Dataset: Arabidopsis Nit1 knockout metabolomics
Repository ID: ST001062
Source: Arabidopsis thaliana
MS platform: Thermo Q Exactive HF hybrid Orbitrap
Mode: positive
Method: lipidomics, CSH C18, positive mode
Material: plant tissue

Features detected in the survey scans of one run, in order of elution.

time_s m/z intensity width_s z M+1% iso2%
460 425.3783 4.8e5 4 1 33 -
460 666.6044 4.4e5 4 1 44 -
460 393.2913 4.0e5 28 - - -
460 587.5043 3.0e5 3 1 43 -
460 135.0840 2.7e5 9 - - -
460 635.5772 3.7e5 4 1 59 -
460 407.3678 3.0e5 5 - - -
461 558.5252 3.2e5 3 1 27 -
461 716.6407 5.0e5 3 1 45 -
461 413.8018 4.6e5 10 - - -
462 872.6170 1.2e6 4 1 51 17
462 151.0756 9.3e5 3 1 7 -
462 194.1214 3.6e5 8 - - -
462 192.1631 3.6e5 3 - - -
462 899.6051 2.8e5 6 - - -
462 751.6396 1.5e6 4 1 54 18
462 789.5948 8.9e5 5 1 51 24
462 766.6524 5.1e5 3 1 40 -
462 550.4182 3.1e5 3 - - -
462 930.5713 2.7e5 5 1 22 -
462 773.6216 3.5e6 4 1 57 16
462 886.7363 9.7e5 3 1 61 21
462 214.0341 3.6e5 5 - - -
463 908.7172 1.3e6 4 1 51 15
463 522.5616 6.7e5 3 1 33 -
463 546.5254 3.8e5 3 1 48 -
464 213.2323 2.8e5 4 - - -
464 409.3835 1.7e6 3 1 34 -
464 448.8413 4.0e5 4 2 70 -
464 750.6304 3.3e5 5 - - -
464 609.5614 3.1e5 3 - - -
465 613.5718 1.5e6 4 1 52 14
465 653.5643 1.2e6 4 1 50 -
465 630.5982 8.2e5 4 1 42 -
465 882.0289 6.5e5 4 2 111 -
465 895.0355 4.9e5 3 2 117 -
465 135.0840 3.2e5 4 - - -
465 217.9694 2.7e5 6 - - -
466 628.5886 6.4e5 4 1 64 -
466 593.5514 5.9e5 4 1 44 -
466 633.5443 1.7e6 4 1 45 9
466 425.8021 3.2e5 5 2 39 -
467 414.2703 7.2e5 8 - - -
467 646.5930 5.6e5 4 1 62 -
467 216.9231 5.5e5 6 - - -
467 821.6282 3.3e5 4 - - -
468 1164.8398 2.7e5 4 1 80 -
468 722.6461 4.4e5 3 1 63 -
468 784.5501 1.8e6 6 1 52 14
468 392.7786 5.2e5 4 2 27 -
468 727.6012 3.8e5 3 1 43 -
469 835.6437 3.3e6 3 1 58 14
469 789.6165 4.4e5 4 1 66 -
469 413.2669 3.0e6 8 - - -
469 830.6886 2.1e6 4 1 57 21
469 395.3678 6.0e5 5 1 32 -
469 534.4227 5.4e5 5 - - -
469 371.2410 4.0e5 16 - - -
469 749.6236 3.7e5 18 - - -
469 579.2936 3.2e5 7 1 38 -
469 535.4270 3.1e5 5 - - -
470 213.2307 2.7e5 5 - - -
470 130.1614 3.9e5 19 - - -
471 191.0707 8.2e5 7 - - -
471 167.0341 4.0e5 6 - - -
471 1038.7985 2.9e5 4 1 23 -
471 124.0872 2.7e5 28 - - -
472 690.6386 8.7e5 4 1 53 9
472 787.6011 6.3e5 4 1 56 -
472 536.4384 4.5e5 4 1 52 -
472 668.6563 2.8e6 4 1 44 15
472 397.3835 2.7e6 4 1 32 5
472 782.6459 1.6e6 4 1 61 -
472 1002.7747 1.2e6 4 1 63 -
472 854.6650 7.8e5 4 - - -
472 575.5044 7.5e5 4 1 51 -
472 769.4875 4.9e5 5 - - -
472 877.6325 3.6e5 4 1 62 -
472 1032.8403 3.2e5 7 - - -
472 425.2903 2.9e5 4 - - -
472 1007.7296 4.9e5 4 1 66 30
473 214.1090 4.4e5 6 - - -
473 214.0308 3.6e5 4 - - -
473 710.6670 1.5e6 4 1 51 13
473 595.4731 1.1e6 3 1 56 -
473 747.6086 6.6e5 4 1 51 -
473 732.6490 6.0e5 6 1 44 -
473 680.6565 4.9e5 3 1 55 -
473 855.6673 4.0e5 4 - - -
473 765.6185 3.9e5 4 - - -
473 1033.8428 3.4e5 5 1 41 -
474 597.4891 1.3e6 2 1 40 -
474 846.6960 3.8e5 2 - - -
474 896.6745 3.3e5 5 1 77 -
474 663.4547 3.1e5 18 - - -
475 214.0709 3.8e5 3 - - -
475 325.2209 3.2e5 10 - - -
475 214.0331 3.6e5 6 - - -
475 784.6604 6.5e5 4 1 61 -
475 878.7065 3.2e5 4 - - -
476 789.6171 5.9e5 3 1 59 -
476 957.2725 1.1e6 3 1 87 70
476 933.2728 9.4e5 3 1 72 83
476 226.5610 7.0e5 3 - - -
476 226.8111 5.9e5 4 2 48 -
476 227.0606 5.3e5 4 2 23 -
476 226.5682 4.3e5 3 - - -
476 226.8182 3.8e5 3 2 49 -
476 227.0678 3.2e5 3 - - -
476 891.2377 3.0e5 3 1 81 63
477 146.0636 3.1e5 34 - - -
477 216.9230 5.5e5 8 - - -
478 192.1387 3.5e5 52 - - -
479 302.1449 1.8e6 8 1 12 -
479 226.9516 6.9e5 8 - - -
479 842.6645 3.8e5 4 1 69 -
479 121.0286 3.1e5 6 - - -
479 317.1152 5.9e5 9 - - -
480 323.1971 3.7e5 34 - - -
481 922.7331 2.4e6 3 1 54 20
481 900.7513 1.9e6 4 1 54 16
481 558.5595 2.7e5 3 - - -
481 878.5205 6.3e5 4 2 160 -
481 867.6482 5.6e5 3 1 66 -
481 623.6821 4.3e5 3 1 45 -
482 214.1488 3.6e5 7 - - -
482 214.1021 1.4e6 24 - - -
482 214.0308 3.6e5 6 - - -
483 862.6934 1.7e6 4 1 55 19
483 784.6615 6.9e5 4 1 62 22
483 722.6460 5.3e5 4 1 51 -
483 409.3835 4.8e5 5 - - -
483 214.0709 3.1e5 2 - - -
484 214.0803 1.7e6 42 - - -
484 213.2318 3.0e5 2 - - -
484 214.9524 2.9e5 5 - - -
484 214.0673 2.7e5 10 - - -
484 180.1597 2.8e5 4 - - -
485 663.5337 1.8e6 6 1 47 16
485 160.6480 1.1e6 3 - - -
485 669.6155 1.0e6 3 - - -
485 883.0373 1.0e6 3 2 132 -
485 823.6436 9.2e5 5 1 53 -
485 160.6523 7.3e5 3 - - -
485 160.8988 5.0e5 3 - - -
485 1195.8235 3.5e5 2 2 87 -
485 160.9030 3.2e5 3 - - -
485 197.0811 3.1e5 3 - - -
485 152.1397 3.0e5 3 - - -
485 818.6881 3.1e6 3 1 51 18
485 670.6372 2.0e6 5 1 44 12
485 383.3678 1.2e6 3 1 28 -
485 151.8888 7.4e5 3 - - -
485 151.8927 4.4e5 3 - - -
485 709.5290 3.0e5 2 - - -
485 819.6278 1.5e6 5 1 50 20
485 715.5472 1.1e6 6 1 46 -
485 161.8868 4.1e5 5 - - -
485 712.6820 3.6e5 5 1 58 -
485 195.1576 3.2e5 14 - - -
486 871.5745 3.6e5 4 1 63 -
486 237.1715 2.7e5 5 - - -
487 214.1472 3.8e5 12 - - -
487 705.5187 8.8e5 6 1 46 45
487 925.7108 4.0e5 3 1 54 -
488 749.6243 6.7e5 4 1 45 11
488 830.6637 2.9e5 3 - - -
488 849.6592 4.2e5 4 - - -
490 226.9516 6.8e5 8 - - -
490 436.3425 3.5e5 9 1 19 -
490 883.5377 2.8e5 4 2 77 -
490 413.2668 2.5e6 6 1 27 5
490 708.6301 3.7e5 5 1 55 -
490 135.0840 3.2e5 14 - - -
491 547.5095 3.0e5 4 1 46 -
491 317.1153 5.1e5 6 1 14 -
491 214.1090 3.6e5 9 - - -
491 218.1211 3.1e5 50 - - -
492 216.9230 5.7e5 6 - - -
492 425.3785 4.3e5 4 1 30 -
492 703.6011 3.2e5 2 1 38 -
492 694.6722 2.4e6 5 - - -
492 716.6524 1.7e6 4 1 50 13
493 967.2657 3.2e5 4 1 80 -
493 279.1740 2.7e5 7 - - -
494 695.6758 1.3e6 5 1 30 -
494 966.2639 3.2e5 4 - - -
494 409.3834 3.0e5 4 - - -
494 720.6519 4.6e5 2 1 35 -
494 846.2945 4.0e5 3 1 66 71
494 784.5499 3.1e5 5 1 47 -
494 644.5986 3.0e5 3 1 46 -
494 214.0708 4.2e5 6 - - -
495 194.1215 3.5e5 12 - - -
495 142.0042 3.3e5 8 - - -
495 214.9539 2.8e5 3 - - -
495 597.4887 2.5e6 5 1 35 20
495 236.1679 1.9e6 68 - - -
496 279.1527 7.0e5 5 1 12 -
496 595.4712 5.4e5 5 - - -
